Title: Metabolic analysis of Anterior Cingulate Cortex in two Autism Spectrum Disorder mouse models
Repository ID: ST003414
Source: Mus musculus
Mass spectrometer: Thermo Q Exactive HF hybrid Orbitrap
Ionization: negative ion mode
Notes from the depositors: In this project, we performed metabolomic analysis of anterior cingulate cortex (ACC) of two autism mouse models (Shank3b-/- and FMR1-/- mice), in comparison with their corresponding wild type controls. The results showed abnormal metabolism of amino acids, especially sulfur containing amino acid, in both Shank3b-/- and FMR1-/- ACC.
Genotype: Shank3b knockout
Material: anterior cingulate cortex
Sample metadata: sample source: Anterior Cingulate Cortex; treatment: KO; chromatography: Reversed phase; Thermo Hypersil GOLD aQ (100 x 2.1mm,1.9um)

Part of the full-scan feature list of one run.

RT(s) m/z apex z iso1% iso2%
898 343.267 4.4e6 1 15 15
898 279.826 3.0e6 - - -
898 282.682 3.0e6 - - -
898 829.663 2.7e6 1 64 43
899 282.902 2.7e6 - - -
899 279.610 2.6e6 - - -
899 603.450 2.2e6 1 39 -
899 458.210 1.8e6 1 38 -
899 907.639 1.4e6 1 69 35
899 281.248 2.5e9 1 19 2
899 563.506 1.5e7 1 40 9
899 585.488 7.6e6 1 38 7
899 363.253 5.2e6 1 22 -
899 389.292 4.0e6 1 18 -
899 611.527 1.9e6 1 40 -
899 902.683 1.7e6 1 74 42
899 335.257 1.4e6 - - -
900 381.174 1.9e7 1 26 -
900 365.237 5.4e6 1 19 -
900 455.192 3.3e6 - - -
900 457.212 1.9e6 - - -
900 233.043 1.5e6 - - -
900 415.265 5.4e6 1 23 -
900 414.269 4.3e6 - - -
900 282.169 4.3e6 - - -
900 217.035 4.1e6 - - -
900 262.039 4.0e6 - - -
900 220.027 3.4e6 - - -
900 429.196 3.0e6 1 35 107
900 263.035 2.8e6 - - -
900 221.023 2.5e6 - - -
900 232.048 1.7e6 - - -
900 435.134 1.4e6 1 36 -
901 599.322 1.3e7 1 27 6
901 218.032 8.8e6 - - -
901 219.028 7.0e6 - - -
901 160.936 4.5e6 - - -
901 261.042 2.5e6 - - -
901 640.349 2.0e6 1 40 -
901 462.301 1.6e6 1 30 -
